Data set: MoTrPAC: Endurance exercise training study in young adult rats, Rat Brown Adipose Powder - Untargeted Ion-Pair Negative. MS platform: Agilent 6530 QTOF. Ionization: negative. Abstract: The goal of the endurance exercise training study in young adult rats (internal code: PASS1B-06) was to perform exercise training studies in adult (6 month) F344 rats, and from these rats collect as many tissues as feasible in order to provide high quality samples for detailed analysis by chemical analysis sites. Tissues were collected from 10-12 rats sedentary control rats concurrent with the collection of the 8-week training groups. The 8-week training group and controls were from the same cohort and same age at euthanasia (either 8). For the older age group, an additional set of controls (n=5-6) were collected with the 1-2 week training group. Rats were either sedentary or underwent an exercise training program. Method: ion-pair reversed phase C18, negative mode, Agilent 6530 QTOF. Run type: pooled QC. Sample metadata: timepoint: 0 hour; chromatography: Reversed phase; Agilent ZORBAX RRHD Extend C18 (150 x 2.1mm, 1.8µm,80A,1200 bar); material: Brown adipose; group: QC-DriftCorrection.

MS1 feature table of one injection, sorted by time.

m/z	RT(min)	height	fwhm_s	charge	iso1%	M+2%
592.252	14.87	3.0e3	6	-	-	-
461.288	14.87	2.6e3	5	-	-	-
313.238	14.87	2.5e3	5	-	-	-
640.283	14.87	2.3e3	4	-	-	-
388.180	14.87	2.2e3	8	-	-	-
751.276	14.89	1.0e4	5	-	-	-
531.346	14.89	9.7e3	5	1	28	-
561.256	14.89	8.0e3	5	-	-	-
929.493	14.89	6.5e3	5	1	60	-
921.230	14.89	5.2e3	5	-	-	-
1019.608	14.89	5.1e3	4	1	49	-
594.342	14.89	5.1e3	4	-	-	-
802.467	14.89	3.7e3	5	-	-	-
1014.472	14.89	3.5e3	5	1	72	-
830.504	14.89	3.3e3	4	-	-	-
415.354	14.89	2.5e3	7	-	-	-
824.449	14.89	2.4e3	4	-	-	-
335.190	14.89	2.2e3	6	-	-	-
836.253	14.90	9.0e3	5	-	-	-
566.330	14.90	5.3e3	6	-	-	-
568.315	14.90	3.3e3	6	-	-	-
588.313	14.90	2.9e3	5	-	-	-
269.213	14.90	2.7e3	4	-	-	-
855.421	14.90	2.6e3	11	-	-	-
503.333	14.90	2.3e3	5	-	-	-
367.216	14.92	7.0e3	4	-	-	-
297.244	14.92	6.3e3	7	-	-	-
225.186	14.92	4.2e3	9	-	-	-
743.374	14.92	2.9e3	8	-	-	-
638.368	14.92	2.7e3	9	-	-	-
843.421	14.92	2.6e3	11	1	39	-
759.400	14.92	2.5e3	9	-	-	-
841.411	14.92	2.3e3	6	-	-	-
972.372	14.94	8.3e3	5	1	50	-
609.256	14.94	6.8e3	5	-	-	-
594.303	14.94	5.4e3	4	-	-	-
701.363	14.94	4.6e3	6	1	32	-
758.338	14.94	4.6e3	9	-	-	-
771.401	14.94	4.5e3	10	1	41	-
303.233	14.94	4.3e3	6	-	-	-
